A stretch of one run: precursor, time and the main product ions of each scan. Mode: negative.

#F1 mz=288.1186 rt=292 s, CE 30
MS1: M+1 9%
172.1084:999 184.1015:413 172.1004:266

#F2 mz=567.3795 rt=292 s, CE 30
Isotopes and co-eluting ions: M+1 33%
567.3843:999 242.1520:54 540.3157:16

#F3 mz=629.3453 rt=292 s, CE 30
629.3483:999 611.3271:738 113.0239:423

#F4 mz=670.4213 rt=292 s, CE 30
626.4000:999 652.3809:204 643.3460:135 495.2843:118

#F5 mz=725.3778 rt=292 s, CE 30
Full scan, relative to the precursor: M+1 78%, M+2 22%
725.3787:999 681.3538:184 681.3745:138

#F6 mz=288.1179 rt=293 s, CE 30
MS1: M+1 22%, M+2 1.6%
172.1079:999 202.1213:601 226.1258:509 129.0712:481 87.0586:395 58.0303:387 184.1078:344 74.0294:218

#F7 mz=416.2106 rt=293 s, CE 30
372.1912:999 355.1516:457 338.1410:263 296.0402:114 130.0602:101 355.1669:83 130.0823:75 274.0601:36 98.0276:22 87.0547:21

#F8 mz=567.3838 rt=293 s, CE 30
567.3857:999 242.1524:23 204.0451:16 242.1415:8

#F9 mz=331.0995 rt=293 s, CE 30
61.9893:999 166.0871:275 248.9684:169 109.0175:135 258.9312:110 59.0136:94 124.0102:93 170.0605:80 139.0878:72 198.0448:64 198.0560:64 96.9586:60 167.0463:59 82.0302:55 124.0425:51 73.0426:39 140.1091:36 209.1094:22

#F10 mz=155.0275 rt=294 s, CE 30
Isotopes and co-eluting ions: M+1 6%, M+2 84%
59.0142:999 136.9366:46 76.9698:22

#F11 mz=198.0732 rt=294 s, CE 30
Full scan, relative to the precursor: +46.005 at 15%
116.0681:999 59.0163:534

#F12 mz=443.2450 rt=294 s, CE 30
196.0555:999 217.0032:788 328.1572:646

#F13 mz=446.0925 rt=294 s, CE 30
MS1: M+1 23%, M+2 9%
446.0941:999 266.1497:109 96.9590:108 265.1487:103 61.9888:22 402.1942:14 225.0033:11

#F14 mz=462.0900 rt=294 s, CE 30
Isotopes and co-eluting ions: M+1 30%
462.0963:999 240.9998:330 61.9894:105

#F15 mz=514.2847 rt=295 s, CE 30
281.1080:999 514.2787:751 496.2813:590 214.1547:194 496.2539:147 61.9883:52

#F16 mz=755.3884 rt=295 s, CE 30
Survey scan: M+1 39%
755.3969:999 667.3306:128 711.3586:71 711.3934:55

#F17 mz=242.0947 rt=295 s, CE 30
61.9896:999 124.0118:133 112.0146:20

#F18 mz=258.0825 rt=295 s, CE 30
61.9872:999

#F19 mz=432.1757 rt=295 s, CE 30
241.0689:999

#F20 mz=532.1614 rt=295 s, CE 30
61.9875:999

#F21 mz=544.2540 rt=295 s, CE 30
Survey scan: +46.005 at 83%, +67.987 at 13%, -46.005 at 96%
544.2807:999

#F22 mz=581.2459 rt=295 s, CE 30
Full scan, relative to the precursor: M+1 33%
581.2527:999 581.2255:36

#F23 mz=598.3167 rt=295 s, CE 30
598.3655:999 598.3278:285

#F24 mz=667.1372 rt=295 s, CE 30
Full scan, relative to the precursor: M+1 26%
667.1349:999 667.3511:45 667.2679:40

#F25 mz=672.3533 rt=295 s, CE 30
672.3525:999 628.3220:171 552.1334:117 628.3544:31

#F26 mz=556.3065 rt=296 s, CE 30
556.3061:999 297.1443:25

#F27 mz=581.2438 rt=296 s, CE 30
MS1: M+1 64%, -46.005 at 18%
581.2426:999 415.1611:44 554.3415:42

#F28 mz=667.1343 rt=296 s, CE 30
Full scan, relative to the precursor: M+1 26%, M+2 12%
667.1367:999 665.0336:17

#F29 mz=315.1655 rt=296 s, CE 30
255.2334:999 248.9834:807 248.9766:359 74.0229:293 59.0117:131 129.0997:129

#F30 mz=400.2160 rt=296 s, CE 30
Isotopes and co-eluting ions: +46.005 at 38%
400.2195:999 158.0891:523 214.1495:365 88.0374:351 187.1019:228 186.1185:227 267.1852:204 159.0727:157 356.2256:157 139.0273:49

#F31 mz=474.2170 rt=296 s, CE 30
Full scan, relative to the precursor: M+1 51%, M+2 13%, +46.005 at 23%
386.1686:999 430.1887:430 474.2150:422 430.2150:194 186.0927:128 61.9923:126 129.0648:91 412.1771:54 386.2038:53 342.1032:49 186.0798:27

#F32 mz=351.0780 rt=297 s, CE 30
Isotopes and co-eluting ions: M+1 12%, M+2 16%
317.0867:999 154.0174:240 61.9884:152

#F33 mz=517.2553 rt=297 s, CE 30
473.2331:999

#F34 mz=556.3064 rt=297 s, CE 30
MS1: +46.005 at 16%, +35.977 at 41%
556.3127:999 529.2534:177 512.2910:105

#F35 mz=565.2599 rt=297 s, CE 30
521.2290:999 521.2611:208 349.1792:136

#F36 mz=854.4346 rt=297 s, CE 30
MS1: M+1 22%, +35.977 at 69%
824.4254:999 854.4240:924 836.3958:457 836.4384:91

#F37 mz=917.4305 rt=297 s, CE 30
854.4288:999 824.4402:310 917.4175:163 854.4653:158

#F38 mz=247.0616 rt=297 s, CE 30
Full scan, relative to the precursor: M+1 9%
83.0139:999

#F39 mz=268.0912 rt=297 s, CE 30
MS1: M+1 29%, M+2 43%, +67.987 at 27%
136.0893:999 81.0470:514

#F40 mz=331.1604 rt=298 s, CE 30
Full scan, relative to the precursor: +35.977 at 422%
61.9878:999 248.9875:313 200.1433:218 186.1224:180 182.1259:119 73.0388:75 129.1143:75 257.1646:71 129.1024:50 114.0168:47 74.0252:38 209.0894:32

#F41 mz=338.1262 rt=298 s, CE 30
248.9730:999 294.7747:152 291.6995:151 58.9972:106 290.0971:84 293.8389:67 293.3291:67 295.0706:51 292.7057:50 291.0850:50 116.0123:42 291.9944:34 290.7009:34 61.9887:23

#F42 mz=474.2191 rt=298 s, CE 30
386.1590:999 430.1938:211 186.0959:173 141.0143:60

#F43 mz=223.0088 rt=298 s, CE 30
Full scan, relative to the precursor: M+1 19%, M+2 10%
120.9785:999 59.0135:458 100.9723:456 90.9710:433 55.0167:421 83.0166:414 43.0004:410 102.9642:346 161.0076:216 71.0090:191 116.9496:123 42.0027:74

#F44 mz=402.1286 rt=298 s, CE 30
142.0479:999 61.9875:775 267.0898:477 372.1946:422 243.1481:341 98.0212:289 358.1802:276 265.9581:238 139.0281:172 130.0845:166 83.0104:133 45.9930:99 83.0168:66

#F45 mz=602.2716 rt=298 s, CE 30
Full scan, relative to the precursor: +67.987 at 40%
602.2641:999 584.2893:328 540.2937:158

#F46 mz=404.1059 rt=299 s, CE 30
61.9873:999 59.0125:520

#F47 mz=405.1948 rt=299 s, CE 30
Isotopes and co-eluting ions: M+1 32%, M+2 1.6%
331.1546:999 301.1480:806 331.1763:615 257.1643:305 242.1546:263 301.1708:220 361.1635:160 152.0822:156 169.0955:110 59.0135:65 153.0997:52 104.0356:43 74.0245:36

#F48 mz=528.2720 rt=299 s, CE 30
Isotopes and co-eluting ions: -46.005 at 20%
528.2713:999 484.2372:232 186.1251:180 116.0718:28

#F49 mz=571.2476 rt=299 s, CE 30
544.2210:999 544.2625:133

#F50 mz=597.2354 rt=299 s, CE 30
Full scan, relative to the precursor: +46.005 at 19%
570.2313:999 570.3135:290 526.2904:279 570.3421:64

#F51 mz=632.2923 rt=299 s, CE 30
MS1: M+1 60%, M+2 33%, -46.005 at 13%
265.1457:999 116.0725:21

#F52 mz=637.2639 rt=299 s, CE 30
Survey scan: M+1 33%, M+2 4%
593.2316:999 637.2658:397 529.2506:281 593.2991:170 573.2365:84

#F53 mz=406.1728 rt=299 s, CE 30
362.1929:999 302.1523:730 332.1705:670

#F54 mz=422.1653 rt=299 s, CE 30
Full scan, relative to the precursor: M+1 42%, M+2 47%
422.1665:999 348.1610:419

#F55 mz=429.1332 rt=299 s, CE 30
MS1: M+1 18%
61.9887:999 59.0163:21

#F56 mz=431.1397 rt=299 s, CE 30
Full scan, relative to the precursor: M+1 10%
387.2014:999 386.8774:888 61.9901:755 59.0144:607 63.9947:361 342.8659:209

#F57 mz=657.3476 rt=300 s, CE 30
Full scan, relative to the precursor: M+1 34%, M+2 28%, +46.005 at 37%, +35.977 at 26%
657.3572:999 613.3315:97 522.2861:89 639.3320:25

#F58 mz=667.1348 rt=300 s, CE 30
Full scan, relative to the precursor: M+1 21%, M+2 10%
667.1359:999 667.1825:90 667.3712:39 667.2136:23 667.2935:23 667.3439:23 667.4891:8

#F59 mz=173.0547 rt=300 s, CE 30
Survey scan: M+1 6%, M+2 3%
136.9366:999 44.0140:127 154.9454:76 76.9686:57 84.0440:48 41.9991:35 83.0600:23

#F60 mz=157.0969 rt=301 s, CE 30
59.0143:999 116.9516:77

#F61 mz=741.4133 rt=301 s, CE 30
723.4059:999 723.3774:832

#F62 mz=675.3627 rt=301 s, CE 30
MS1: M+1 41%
612.3685:999 675.3680:430 61.9882:423 499.3176:62 648.3596:36 427.2556:29

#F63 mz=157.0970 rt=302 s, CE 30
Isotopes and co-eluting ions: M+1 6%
59.0145:999 116.9467:625

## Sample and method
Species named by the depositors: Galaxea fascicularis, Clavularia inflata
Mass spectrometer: ABI Sciex 6600 TripleTOF
Run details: treatment: control (27 °C); method: HILIC, negative mode; material: whole coral holobiont; time: 72 h; chromatography: HILIC; ACQUITY UPLC BEH Amide (100 x 2.1mm,1.7um)
Title: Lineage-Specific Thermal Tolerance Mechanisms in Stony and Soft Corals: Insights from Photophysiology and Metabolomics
